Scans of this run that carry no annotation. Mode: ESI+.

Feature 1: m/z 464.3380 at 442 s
136.073	517
191.185	465
296.104	413
348.074	456
372.717	482
373.320	431
418.368	525
442.303	491
456.816	465
464.336	999

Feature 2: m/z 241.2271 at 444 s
85.100	346
127.146	340
142.160	417
168.137	230
185.066	236
198.094	187
200.055	209
237.004	236
241.227	999

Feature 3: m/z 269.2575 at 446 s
83.022	652
142.062	715
143.069	579
164.938	999
167.056	526
172.078	463
172.097	978
186.110	747
237.166	484
269.260	452

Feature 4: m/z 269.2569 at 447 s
87.052	346
102.088	475
124.045	362
158.151	403
172.099	572
173.092	306
212.069	338
233.233	524
250.150	330
269.260	999

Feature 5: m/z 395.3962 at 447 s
123.121	261
143.105	293
193.117	272
222.151	356
292.266	251
316.302	256
353.282	235
354.280	298
393.361	256
395.397	999

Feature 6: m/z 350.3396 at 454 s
80.948	223
90.975	198
155.123	205
187.146	238
213.130	179
233.221	194
234.154	209
263.234	183
308.187	220
350.343	999

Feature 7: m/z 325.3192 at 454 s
91.054	423
97.094	415
154.969	330
155.117	466
165.157	381
167.144	423
171.157	457
179.006	330
323.306	525
325.320	999

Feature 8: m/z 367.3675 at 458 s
97.098	513
119.082	522
178.969	678
185.886	596
214.228	578
222.199	559
291.173	541
311.115	513
350.344	999
367.365	687

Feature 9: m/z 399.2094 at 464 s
204.981	134
226.104	113
243.079	113
255.118	131
294.876	128
330.243	123
338.328	154
361.260	131
397.198	131
399.210	999

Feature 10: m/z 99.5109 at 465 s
83.397	91
90.510	763
99.508	999

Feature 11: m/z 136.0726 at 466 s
96.069	176
119.973	182
136.073	999

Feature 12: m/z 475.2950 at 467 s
251.045	999
307.107	527
363.170	821
364.176	572
365.143	322
387.205	322
419.233	422
430.844	322
473.425	377
475.292	799

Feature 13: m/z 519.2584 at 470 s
98.096	107
190.059	131
208.167	149
239.237	128
254.093	117
260.814	145
263.253	112
433.415	107
479.265	107
519.258	999

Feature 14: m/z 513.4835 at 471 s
85.115	737
123.121	585
234.075	575
239.234	939
257.247	999
271.278	686
275.255	757
469.370	565
470.369	807
504.954	636

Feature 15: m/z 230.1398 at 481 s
87.043	273
103.079	292
120.039	31
131.134	31
170.923	217
172.094	453
181.093	242
189.114	267
213.119	341
230.140	999

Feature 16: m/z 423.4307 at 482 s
97.097	414
162.988	486
204.091	639
254.823	396
310.833	477
358.763	387
379.301	387
407.255	378
421.419	369
423.426	999

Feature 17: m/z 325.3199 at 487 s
153.167	271
201.153	260
212.092	344
220.861	265
221.962	231
249.257	305
266.249	243
279.906	220
301.046	231
325.323	999

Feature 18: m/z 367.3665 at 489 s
80.952	700
143.060	712
210.214	517
303.348	620
321.292	539
324.334	528
350.344	574
351.341	562
365.354	999
367.366	804

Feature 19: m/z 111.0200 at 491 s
78.998	405
88.004	577
88.999	396
97.006	577
97.954	379
98.005	999
98.961	379
100.013	439
102.120	250
109.024	560

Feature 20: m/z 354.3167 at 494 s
99.059	270
117.074	264
131.086	240
230.146	200
313.295	267
331.300	999
331.371	231
332.306	401
349.311	276
354.316	847

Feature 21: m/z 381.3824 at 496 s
93.068	463
125.134	397
135.116	507
247.243	419
320.329	632
321.158	455
338.341	999
364.338	764
379.364	610
381.383	889

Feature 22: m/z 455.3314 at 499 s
83.022	125
175.044	141
213.048	123
243.854	133
322.789	125
350.358	159
414.370	136
452.453	167
453.394	167
455.332	999

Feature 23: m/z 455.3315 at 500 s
80.945	118
175.028	105
188.913	99
201.125	116
228.196	136
313.132	120
338.375	136
430.123	101
433.303	123
455.331	999

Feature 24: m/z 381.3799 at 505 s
97.099	464
138.091	488
155.117	480
175.115	472
223.086	448
275.275	511
320.328	574
338.344	818
379.363	999
381.385	527

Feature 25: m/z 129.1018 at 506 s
94.070	47
129.101	999

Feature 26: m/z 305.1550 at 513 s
83.020	221
107.965	336
141.981	176
184.886	226
193.879	301
214.084	191
280.839	226
291.114	186
303.139	281
305.153	999

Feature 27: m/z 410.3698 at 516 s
116.053	161
159.109	154
169.128	154
265.078	193
322.348	139
337.109	131
350.336	141
376.316	206
391.310	169
410.375	999

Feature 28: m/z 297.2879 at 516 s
111.114	786
113.131	999
149.109	648
184.986	595
214.140	563
222.216	584
236.162	584
252.870	712
281.170	553
297.287	999

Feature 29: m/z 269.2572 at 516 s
124.073	262
152.037	317
172.097	240
182.094	268
186.108	273
211.113	279
225.852	273
226.151	284
238.170	279
269.257	999

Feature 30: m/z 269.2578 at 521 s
111.114	328
155.053	295
159.087	311
172.102	365
186.113	532
195.122	279
226.254	505
266.905	301
267.262	285
269.258	999

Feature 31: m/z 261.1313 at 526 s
90.978	80
94.068	86
132.987	107
175.112	62
177.091	85
180.871	66
196.779	93
210.872	75
231.932	82
261.131	999

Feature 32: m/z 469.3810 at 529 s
126.970	184
132.996	175
164.920	175
184.977	159
188.037	190
192.140	159
311.172	211
400.801	169
467.166	172
469.381	999

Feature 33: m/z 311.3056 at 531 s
149.142	185
184.890	269
196.767	192
217.169	175
226.951	377
247.091	206
268.304	196
291.208	164
296.090	192
311.306	999

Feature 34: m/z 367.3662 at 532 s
88.073	171
112.121	214
167.105	175
179.150	178
199.976	181
241.108	158
282.269	162
300.995	158
365.351	277
367.368	999

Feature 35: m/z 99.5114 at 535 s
80.938	999
88.010	750
97.010	716

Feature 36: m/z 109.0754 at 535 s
93.055	283
109.076	999

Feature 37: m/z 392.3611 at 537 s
111.062	360
112.110	374
205.049	374
208.173	421
237.899	408
239.256	374
266.120	387
321.266	469
331.267	401
392.362	999

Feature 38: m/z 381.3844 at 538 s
89.065	281
115.087	268
195.028	250
272.856	286
318.276	254
321.316	554
338.336	350
347.299	268
379.366	422
381.383	999

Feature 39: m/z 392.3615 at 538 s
149.028	395
173.082	507
190.043	425
190.899	432
199.027	410
226.951	380
321.341	500
326.878	418
350.344	440
392.363	999

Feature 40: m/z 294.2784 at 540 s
90.976	885
137.130	463
165.099	796
171.175	455
210.217	495
210.895	495
224.076	414
226.954	723
235.156	398
294.282	999

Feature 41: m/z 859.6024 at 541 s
135.003	73
184.058	73
226.948	97
315.150	71
384.858	76
441.296	999
442.299	303
443.299	101
646.790	86
725.302	81

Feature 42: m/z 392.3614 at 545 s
90.977	266
98.096	271
123.116	266
140.147	354
180.104	271
224.078	285
255.219	271
351.117	300
353.218	290
392.362	999

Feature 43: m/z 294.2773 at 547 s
101.072	251
158.965	999
163.905	251
176.145	241
182.191	227
226.953	639
250.156	208
251.144	199
255.060	294
294.276	876

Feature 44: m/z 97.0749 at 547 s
97.075	999

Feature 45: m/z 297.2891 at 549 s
101.072	233
125.130	192
160.097	258
160.963	254
226.957	192
227.107	184
239.188	270
256.125	217
295.277	221
297.289	999

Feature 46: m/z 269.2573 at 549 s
97.886	214
104.989	246
135.001	232
184.090	246
186.117	246
200.809	316
209.143	237
226.149	209
226.250	214
269.259	999

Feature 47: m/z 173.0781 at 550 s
88.049	681
113.110	651
114.094	999
128.105	636
130.143	167
144.081	500
173.081	530

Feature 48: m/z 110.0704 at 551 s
88.002	322
94.060	270
110.071	999

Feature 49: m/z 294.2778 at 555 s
88.047	224
90.976	378
125.101	283
158.901	263
158.963	350
183.080	205
218.113	232
226.949	562
254.254	212
294.276	999

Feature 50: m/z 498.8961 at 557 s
90.976	999
184.886	355
197.061	325
219.848	420
224.069	313
226.949	520
244.157	420
296.866	491
421.290	349
497.228	307

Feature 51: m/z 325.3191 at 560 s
90.973	144
151.151	80
156.034	89
158.963	197
189.029	80
191.022	97
230.097	85
267.707	115
303.291	122
325.319	999

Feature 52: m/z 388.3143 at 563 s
111.114	505
122.103	812
133.986	538
196.125	538
274.055	604
274.894	593
327.192	680
343.237	746
344.298	538
388.312	999

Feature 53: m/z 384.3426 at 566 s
80.946	353
140.104	262
181.167	270
277.286	388
319.048	244
338.342	999
339.339	393
374.070	240
382.380	584
382.453	305

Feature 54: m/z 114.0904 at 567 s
97.008	6
102.011	44
114.090	999

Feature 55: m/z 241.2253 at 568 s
75.052	160
156.174	136
163.061	105
173.107	105
198.225	241
201.110	94
210.055	136
213.097	136
223.043	123
241.227	999

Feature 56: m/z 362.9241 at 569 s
90.976	291
200.133	171
211.180	199
226.949	427
250.102	252
306.186	181
335.274	267
347.271	195
361.145	999
361.200	267

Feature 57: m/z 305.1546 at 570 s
90.970	103
96.922	122
165.116	78
192.073	93
220.069	124
235.118	155
280.897	122
282.308	95
289.130	97
305.156	999

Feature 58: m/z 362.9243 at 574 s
90.975	510
147.051	218
148.113	257
158.963	279
178.161	222
224.072	244
226.949	319
245.053	209
290.843	218
361.144	999

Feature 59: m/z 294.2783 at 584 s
90.975	607
154.017	227
154.128	234
158.964	476
172.091	277
205.156	238
207.123	234
226.881	219
226.949	999
294.279	776

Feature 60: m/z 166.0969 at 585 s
80.944	64
108.077	54
124.085	772
125.030	50
125.069	175
125.086	171
126.070	61
148.085	54
148.109	46
166.097	999

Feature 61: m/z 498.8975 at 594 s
90.974	161
111.122	150
158.962	354
158.989	144
224.077	147
226.952	999
253.978	167
362.921	147
365.811	155
381.257	141

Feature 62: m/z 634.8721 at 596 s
90.977	176
158.961	370
226.949	999
227.955	105
262.257	95
294.950	105
362.926	330
430.910	572
498.902	206
499.895	95

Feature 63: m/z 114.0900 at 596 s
75.750	25
79.051	272
102.506	419
114.092	999

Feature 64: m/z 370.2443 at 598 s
124.086	999
247.164	565
248.166	198
250.941	212
258.034	119
313.173	196
326.862	112
348.825	110
368.351	184
370.245	122

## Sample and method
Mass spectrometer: maXis
Method: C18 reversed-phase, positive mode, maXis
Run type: blank
Project: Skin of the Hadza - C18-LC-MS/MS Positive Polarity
